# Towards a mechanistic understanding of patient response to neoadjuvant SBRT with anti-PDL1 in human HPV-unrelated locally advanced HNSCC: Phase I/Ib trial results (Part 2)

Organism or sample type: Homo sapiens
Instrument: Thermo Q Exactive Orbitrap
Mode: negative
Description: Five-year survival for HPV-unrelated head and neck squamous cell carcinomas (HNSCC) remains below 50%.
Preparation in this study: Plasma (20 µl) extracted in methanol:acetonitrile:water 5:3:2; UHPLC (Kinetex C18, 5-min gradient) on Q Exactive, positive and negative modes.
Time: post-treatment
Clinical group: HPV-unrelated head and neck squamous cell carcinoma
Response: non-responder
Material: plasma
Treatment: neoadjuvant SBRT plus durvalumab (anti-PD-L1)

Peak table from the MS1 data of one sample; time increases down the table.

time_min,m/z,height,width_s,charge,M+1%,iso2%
2.24,209.021,5.0e4,18,-,-,-
2.24,197.033,4.8e4,17,-,-,-
2.24,153.019,4.7e4,14,-,-,-
2.24,203.057,4.6e4,18,-,-,-
2.24,227.032,4.4e4,11,-,-,-
2.24,162.017,4.4e4,12,-,-,-
2.24,150.017,4.3e4,17,-,-,-
2.24,199.049,4.3e4,17,-,-,-
2.24,210.065,4.1e4,19,-,-,-
2.24,180.018,4.0e4,7,-,-,-
2.24,109.014,4.0e4,18,-,-,-
2.24,224.032,3.9e4,17,-,-,-
2.24,232.037,3.9e4,16,-,-,-
2.24,220.062,3.9e4,15,-,-,-
2.24,137.009,3.8e4,13,-,-,-
2.24,208.050,3.8e4,17,-,-,-
2.24,205.026,3.7e4,13,-,-,-
2.24,192.052,3.7e4,12,-,-,-
2.24,249.064,3.6e4,19,-,-,-
2.24,100.003,3.5e4,18,-,-,-
2.24,179.020,3.5e4,13,-,-,-
2.24,109.027,3.5e4,15,-,-,-
2.24,196.037,3.5e4,19,-,-,-
2.24,260.069,3.5e4,15,-,-,-
2.24,127.016,3.5e4,11,-,-,-
2.24,226.060,3.4e4,14,-,-,-
2.24,185.070,3.4e4,16,-,-,-
2.24,249.089,3.3e4,15,-,-,-
2.24,175.037,3.3e4,17,-,-,-
2.24,194.021,3.3e4,11,-,-,-
2.24,201.077,3.1e4,21,-,-,-
2.24,83.000,3.0e4,4,-,-,-
2.24,221.045,2.4e4,3,-,-,-
2.24,211.073,1.8e5,21,-,-,-
2.24,137.046,1.1e5,18,-,-,-
2.24,202.073,9.9e4,21,-,-,-
2.24,204.052,9.8e4,17,-,-,-
2.24,215.068,8.9e4,17,-,-,-
2.24,105.019,7.3e4,15,-,-,-
2.24,238.084,6.8e4,20,-,-,-
2.24,250.084,6.5e4,20,-,-,-
2.24,240.063,6.4e4,21,-,-,-
2.24,200.021,6.1e4,20,-,-,-
2.24,167.020,6.0e4,15,-,-,-
2.24,81.044,5.6e4,21,-,-,-
2.24,137.022,5.3e4,17,-,-,-
2.24,212.068,5.3e4,12,-,-,-
2.24,201.088,5.0e4,12,-,-,-
2.24,241.047,4.8e4,18,-,-,-
2.24,226.048,4.7e4,15,-,-,-
2.24,241.084,4.7e4,21,-,-,-
2.24,250.048,4.6e4,17,-,-,-
2.24,205.072,4.6e4,17,-,-,-
2.24,226.084,4.5e4,17,-,-,-
2.24,140.045,4.2e4,19,-,-,-
2.24,181.039,4.1e4,14,-,-,-
2.24,261.064,3.9e4,16,-,-,-
2.24,218.068,3.8e4,22,-,-,-
2.24,209.046,3.4e4,17,-,-,-
2.24,247.073,3.1e4,19,-,-,-
2.24,228.063,3.1e4,12,-,-,-
2.24,214.060,2.7e4,9,-,-,-
2.24,114.018,2.5e4,11,-,-,-
2.25,213.089,1.4e5,7,-,-,-
2.25,199.073,1.2e5,21,-,-,-
2.25,237.089,7.8e4,21,-,-,-
2.25,252.100,7.3e4,6,-,-,-
2.25,187.049,6.7e4,18,-,-,-
2.25,187.073,6.3e4,16,-,-,-
2.25,152.045,5.7e4,16,-,-,-
2.25,266.079,5.1e4,18,-,-,-
2.25,366.221,3.6e4,4,-,-,-
2.25,255.063,3.4e4,16,-,-,-
2.25,160.070,3.2e4,17,-,-,-
2.25,240.100,3.0e4,4,-,-,-
2.26,185.057,1.8e5,18,-,-,-
2.26,467.286,9.3e4,25,-,-,-
2.26,158.054,8.4e4,20,-,-,-
2.26,235.073,7.4e4,18,-,-,-
2.26,197.154,5.8e4,3,-,-,-
2.26,264.064,5.8e4,16,-,-,-
2.26,254.079,5.1e4,17,-,-,-
2.26,253.084,3.6e4,23,-,-,-
2.26,191.020,3.6e4,14,-,-,-
2.26,230.068,3.5e4,15,-,-,-
2.26,268.059,3.5e4,4,-,-,-
2.26,203.068,3.3e4,13,-,-,-
2.26,253.048,3.2e4,10,-,-,-
2.26,211.062,3.2e4,18,-,-,-
2.26,265.059,3.2e4,3,-,-,-
2.26,162.053,3.2e4,20,-,-,-
2.26,224.093,3.1e4,3,-,-,-
2.26,279.075,3.0e4,9,-,-,-
2.26,256.059,2.8e4,11,-,-,-
2.27,189.041,1.2e5,21,-,-,-
2.27,80.024,8.4e4,17,-,-,-
2.27,108.055,7.4e4,21,-,-,-
2.27,191.056,5.5e4,17,-,-,-
2.27,75.007,5.5e4,16,-,-,-
2.27,175.044,5.1e4,18,-,-,-
2.27,121.059,3.3e4,21,-,-,-
2.27,211.049,3.2e4,16,-,-,-
2.27,141.029,3.2e4,15,-,-,-
2.27,206.031,2.7e4,3,-,-,-
2.27,99.006,2.4e4,3,-,-,-
2.27,151.014,2.3e4,7,-,-,-
2.28,91.005,2.6e4,7,-,-,-
2.28,297.243,7.1e4,2,-,-,-
2.28,176.033,2.4e4,5,-,-,-
2.29,166.040,2.3e4,8,-,-,-
2.29,181.051,1.3e5,15,-,-,-
2.29,192.031,8.5e4,18,-,-,-
2.29,185.154,6.3e4,3,-,-,-
2.29,154.040,6.1e4,21,-,-,-
2.29,262.084,4.4e4,21,-,-,-
2.29,263.080,4.1e4,15,-,-,-
2.29,126.008,3.9e4,18,-,-,-
2.29,195.054,3.5e4,17,-,-,-
2.29,136.998,3.1e4,13,-,-,-
2.29,197.065,3.1e4,16,-,-,-
2.29,240.052,3.0e4,11,-,-,-
2.29,236.032,2.5e4,10,-,-,-
2.30,175.025,1.9e5,17,-,-,-
2.30,185.046,1.6e5,20,-,-,-
2.30,114.008,1.3e5,5,-,-,-
2.30,227.068,1.3e5,19,-,-,-
2.30,236.069,1.1e5,18,-,-,-
2.30,210.041,1.1e5,18,-,-,-
2.30,223.037,8.9e4,18,-,-,-
2.30,208.062,8.5e4,21,-,-,-
2.30,187.025,8.0e4,17,-,-,-
2.30,237.053,8.0e4,19,-,-,-
2.30,215.032,7.6e4,21,-,-,-
2.30,224.057,7.2e4,16,-,-,-
2.30,126.030,7.1e4,17,-,-,-
2.30,248.069,6.0e4,16,-,-,-
2.30,165.004,5.7e4,17,-,-,-
2.30,226.073,5.6e4,20,-,-,-
2.30,219.042,5.4e4,17,-,-,-
2.30,176.045,4.6e4,22,-,-,-
2.30,220.037,4.6e4,14,-,-,-
2.30,208.026,4.5e4,10,-,-,-
2.30,235.037,4.3e4,11,-,-,-
2.30,251.068,4.2e4,18,-,-,-
2.30,246.053,4.2e4,18,-,-,-
2.30,275.080,4.0e4,15,-,-,-
2.30,174.017,3.9e4,14,-,-,-
2.30,182.034,3.8e4,17,-,-,-
2.30,236.057,3.6e4,15,-,-,-
2.30,188.045,3.4e4,17,-,-,-
2.30,213.041,3.3e4,18,-,-,-
2.30,152.009,3.3e4,18,-,-,-
2.30,188.033,3.2e4,21,-,-,-
2.30,193.039,3.2e4,10,-,-,-
2.30,192.015,3.1e4,12,-,-,-
2.30,116.011,2.8e4,6,-,-,-
2.30,186.053,2.4e4,12,-,-,-
2.31,223.073,1.5e5,20,-,-,-
2.31,121.039,1.1e5,22,-,-,-
2.31,198.053,4.6e4,16,-,-,-
2.31,229.084,4.1e4,21,-,-,-
2.31,249.053,3.6e4,18,-,-,-
2.31,151.061,2.7e4,6,-,-,-
2.31,134.011,2.4e4,4,-,-,-
2.32,92.013,2.9e4,15,-,-,-
2.33,88.005,2.5e4,3,-,-,-
2.33,239.032,1.9e4,5,-,-,-
2.35,127.016,2.9e4,5,-,-,-
2.35,210.029,2.2e4,5,-,-,-
2.35,221.045,2.1e4,5,-,-,-
2.35,104.020,1.9e4,3,-,-,-
2.35,857.518,5.1e4,4,1,58,-
2.36,468.288,2.6e4,17,-,-,-
2.36,172.070,2.6e4,5,-,-,-
2.37,154.027,1.4e5,8,-,-,-
2.37,194.021,2.8e4,10,-,-,-
2.37,173.029,2.3e4,11,-,-,-
2.37,172.033,2.2e4,5,-,-,-
2.37,262.048,2.0e4,5,-,-,-
2.38,180.018,1.9e4,5,-,-,-
2.38,131.024,1.8e4,4,-,-,-
2.38,134.893,3.4e4,3,-,-,-
2.38,243.099,2.2e4,3,-,-,-
2.38,279.075,1.9e4,2,-,-,-
2.40,129.044,2.4e4,6,-,-,-
2.40,214.060,2.1e4,3,-,-,-
2.42,114.008,8.7e4,3,-,-,-
2.42,185.009,2.1e4,2,-,-,-
2.42,277.095,2.0e4,5,-,-,-
2.42,161.022,1.4e4,4,-,-,-
2.43,114.018,2.0e4,22,-,-,-
2.44,170.071,1.4e4,6,-,-,-
2.44,500.278,6.4e4,4,1,28,-
2.44,152.009,1.9e4,3,-,-,-
2.44,176.033,1.6e4,5,-,-,-
2.44,148.070,1.6e4,12,-,-,-
2.45,126.008,1.6e4,19,-,-,-
2.46,179.020,2.2e4,10,-,-,-
2.46,91.005,2.0e4,2,-,-,-
2.46,203.068,2.0e4,11,-,-,-
2.46,186.030,1.8e4,9,-,-,-
2.46,864.575,3.5e4,14,-,-,-
2.46,260.069,2.4e4,20,-,-,-
2.46,173.070,1.6e4,6,-,-,-
2.47,833.519,3.7e4,6,1,68,-
2.47,802.560,3.5e4,15,-,-,-
2.47,226.060,1.5e4,3,-,-,-
2.49,100.003,2.0e4,19,-,-,-
2.50,859.533,3.1e4,11,-,-,-
2.50,127.016,1.8e4,10,-,-,-
2.50,185.009,1.7e4,10,-,-,-
2.50,172.070,2.1e4,19,-,-,-
2.50,122.022,1.8e4,11,-,-,-
2.50,192.015,1.4e4,7,-,-,-
2.50,174.005,1.4e4,9,-,-,-
2.51,122.071,1.4e4,2,-,-,-
2.52,213.185,1.5e5,2,-,-,-
2.52,188.045,1.5e4,8,-,-,-
2.52,191.093,1.5e4,20,-,-,-
2.54,154.027,7.3e4,10,-,-,-
2.54,172.014,1.7e4,4,-,-,-
2.55,103.016,1.5e5,2,-,-,-
2.55,115.050,1.6e4,16,-,-,-
2.55,297.243,1.4e4,3,-,-,-
2.55,188.033,1.3e4,3,-,-,-
2.55,327.233,8.7e4,2,-,-,-
2.56,114.008,6.8e4,10,-,-,-
2.56,164.057,1.4e4,15,-,-,-
2.57,239.201,2.1e4,2,-,-,-
2.57,170.071,1.2e4,3,-,-,-
2.58,885.550,1.3e5,11,1,52,-
2.58,151.014,1.2e4,3,-,-,-
2.59,275.080,1.4e4,14,-,-,-
2.60,162.017,1.6e4,9,-,-,-
2.60,179.023,1.4e4,4,-,-,-
2.60,186.030,1.2e4,4,-,-,-
2.61,104.000,1.3e4,6,-,-,-
2.62,168.019,1.4e4,4,-,-,-
2.63,139.014,1.7e4,5,-,-,-
2.63,196.038,1.4e4,4,-,-,-
2.63,152.009,1.4e4,3,-,-,-
2.63,141.029,1.3e4,4,-,-,-
2.63,179.020,1.3e4,5,-,-,-
2.63,188.033,1.2e4,2,-,-,-
2.63,166.061,1.2e4,5,-,-,-
2.65,150.041,1.2e4,3,-,-,-
2.65,211.049,1.2e4,5,-,-,-
2.66,129.044,1.8e4,22,-,-,-
2.66,828.576,1.4e4,11,-,-,-
2.66,124.026,1.3e4,4,-,-,-
2.66,170.071,1.3e4,8,-,-,-
2.66,197.065,1.3e4,6,-,-,-
2.66,557.496,6.4e4,2,-,-,-
2.66,391.316,4.1e4,26,-,-,-
2.66,325.184,1.7e4,9,-,-,-
2.66,509.361,1.6e4,2,-,-,-
2.66,377.300,1.6e4,5,-,-,-
2.66,263.080,1.4e4,5,-,-,-
2.66,836.537,1.3e4,3,-,-,-
2.66,449.294,1.3e4,3,-,-,-
2.66,193.072,1.2e4,5,-,-,-
2.68,114.008,5.2e4,5,-,-,-
2.68,139.050,1.4e4,7,-,-,-
2.68,176.093,1.4e4,6,-,-,-
2.68,215.104,1.3e4,4,-,-,-
2.68,199.081,1.2e4,3,-,-,-
2.68,816.576,6.1e4,21,1,61,-
2.68,844.606,3.8e4,13,-,-,-
2.68,761.581,3.3e4,15,1,42,-
2.68,842.591,3.2e4,13,-,-,-
2.68,835.534,2.6e4,12,-,-,-
2.68,830.591,2.4e4,19,-,-,-
2.68,803.564,2.0e4,11,-,-,-
2.68,747.566,1.7e4,12,-,-,-
2.68,502.293,1.7e4,4,-,-,-
2.68,443.242,1.6e4,5,-,-,-
2.68,265.148,1.5e4,2,-,-,-
2.68,164.082,1.4e4,5,-,-,-
2.68,854.591,1.3e4,5,-,-,-
2.68,127.015,1.2e4,9,-,-,-
2.69,186.053,1.2e4,7,-,-,-
2.70,141.016,1.4e4,6,-,-,-
2.70,121.028,2.5e4,6,-,-,-
2.70,862.553,2.1e4,14,-,-,-
2.70,136.890,1.7e4,6,-,-,-
2.70,278.116,1.6e4,3,-,-,-
2.70,841.579,1.5e4,3,-,-,-
2.70,255.100,1.3e4,9,-,-,-
2.70,122.022,1.0e4,2,-,-,-
2.71,583.513,5.2e4,2,-,-,-
2.72,134.018,2.3e4,12,-,-,-
2.72,137.009,1.7e4,9,-,-,-
2.72,198.029,1.5e4,4,-,-,-
2.72,249.064,1.4e4,2,-,-,-
2.72,162.053,1.4e4,3,-,-,-
2.72,174.005,1.3e4,4,-,-,-
2.72,203.068,1.3e4,10,-,-,-
2.72,133.003,1.2e4,8,-,-,-
2.74,861.550,3.5e4,8,-,-,-
2.74,868.607,3.1e4,19,-,-,-
2.74,263.080,1.6e4,10,-,-,-
2.74,230.068,1.5e4,20,-,-,-
2.74,152.009,1.4e4,8,-,-,-
2.74,866.590,1.4e4,4,-,-,-
2.74,284.267,1.1e4,4,-,-,-
2.75,255.063,1.4e4,6,-,-,-
2.75,188.045,1.5e4,7,-,-,-
2.75,124.026,1.3e4,9,-,-,-
2.75,212.021,1.0e4,5,-,-,-
2.77,185.010,1.9e4,11,-,-,-
2.77,168.019,1.6e4,5,-,-,-
2.77,213.041,1.6e4,5,-,-,-
2.77,249.053,1.5e4,8,-,-,-
2.77,211.049,1.4e4,2,-,-,-
2.77,236.057,1.3e4,6,-,-,-
2.77,247.073,1.3e4,6,-,-,-
2.77,174.017,1.3e4,5,-,-,-
2.77,247.048,1.0e4,2,-,-,-
2.78,609.528,1.5e5,2,-,-,-
2.78,375.220,9.9e4,2,-,-,-
2.78,315.209,4.1e4,2,-,-,-
2.78,887.561,2.9e4,33,-,-,-
2.78,478.293,1.4e4,3,-,-,-
2.78,148.070,1.1e4,4,-,-,-
2.81,241.217,1.2e5,2,-,-,-
2.81,121.028,2.7e4,3,-,-,-
2.83,117.032,1.2e4,4,-,-,-
2.83,150.049,1.0e4,4,-,-,-
2.83,166.061,1.4e4,5,-,-,-
2.83,127.016,1.3e4,4,-,-,-
2.84,112.014,9.9e3,4,-,-,-
2.85,256.236,1.1e4,5,-,-,-
2.86,305.248,1.0e5,2,-,-,-
2.86,818.590,4.5e4,17,-,-,-
2.86,804.575,2.7e4,15,-,-,-
2.86,826.560,1.8e4,7,-,-,-
2.86,164.082,1.6e4,9,-,-,-
2.86,141.016,1.6e4,6,-,-,-
2.86,284.267,1.5e4,7,-,-,-
2.86,139.050,1.4e4,6,-,-,-
2.86,255.063,1.2e4,2,-,-,-
2.86,198.065,1.1e4,3,-,-,-
2.86,185.070,1.5e4,3,-,-,-
2.88,228.064,1.5e4,5,-,-,-
2.88,803.564,1.1e4,3,-,-,-
2.89,840.575,4.2e4,16,1,55,-
2.89,449.294,2.1e4,9,-,-,-
2.89,109.027,2.1e4,16,-,-,-
2.89,141.029,1.5e4,3,-,-,-
2.89,845.609,2.4e4,30,-,-,-
2.89,843.593,1.5e4,2,-,-,-
2.90,267.233,1.4e5,2,1,19,-
2.90,830.591,2.2e4,12,-,-,-
2.90,136.890,1.9e4,6,-,-,-
2.90,866.591,1.7e4,6,-,-,-
2.90,162.053,1.6e4,5,-,-,-
2.90,203.093,1.5e4,4,-,-,-
2.90,122.071,1.4e4,8,-,-,-
2.92,114.008,6.9e4,9,-,-,-
2.92,452.278,2.5e4,6,-,-,-
2.92,143.048,2.4e4,9,-,-,-
2.92,265.148,2.2e4,7,-,-,-
2.92,145.022,1.8e4,8,-,-,-
2.92,215.104,1.7e4,8,-,-,-
2.92,187.098,1.7e4,5,-,-,-
2.92,256.059,1.3e4,3,-,-,-
2.93,115.050,2.1e4,3,-,-,-
2.93,255.063,1.9e4,4,-,-,-
2.93,191.093,1.8e4,8,-,-,-
2.93,194.021,1.5e4,9,-,-,-
2.93,175.049,1.5e4,3,-,-,-
2.93,188.033,1.8e4,7,-,-,-
2.95,124.998,2.5e4,14,-,-,-
2.95,172.070,2.9e4,8,-,-,-
2.95,236.057,2.5e4,4,-,-,-
2.95,162.053,1.9e4,4,-,-,-
2.95,125.054,1.9e4,24,-,-,-
2.95,189.060,1.8e4,6,-,-,-
2.97,137.009,2.6e4,9,-,-,-
2.97,127.016,2.5e4,6,-,-,-
2.97,174.049,2.5e4,19,-,-,-
2.97,152.009,2.1e4,5,-,-,-
2.97,213.041,2.0e4,11,-,-,-
2.97,151.014,1.9e4,6,-,-,-
2.97,91.005,1.8e4,5,-,-,-
2.97,478.293,6.4e4,6,-,-,-
2.97,122.054,2.0e4,12,-,-,-
2.97,164.057,1.8e4,7,-,-,-
2.99,104.000,2.1e4,14,-,-,-
2.99,72.992,1.9e4,15,-,-,-
2.99,166.025,1.8e4,9,-,-,-
3.00,92.013,2.1e4,16,-,-,-
3.00,124.026,1.8e4,9,-,-,-
3.00,203.068,1.5e4,4,-,-,-
3.00,148.070,2.0e4,13,-,-,-
3.00,173.070,1.9e4,3,-,-,-
3.00,172.014,1.5e4,5,-,-,-
3.02,160.910,2.4e4,5,-,-,-
3.02,819.593,2.4e4,32,-,-,-
3.02,265.148,2.3e4,6,-,-,-
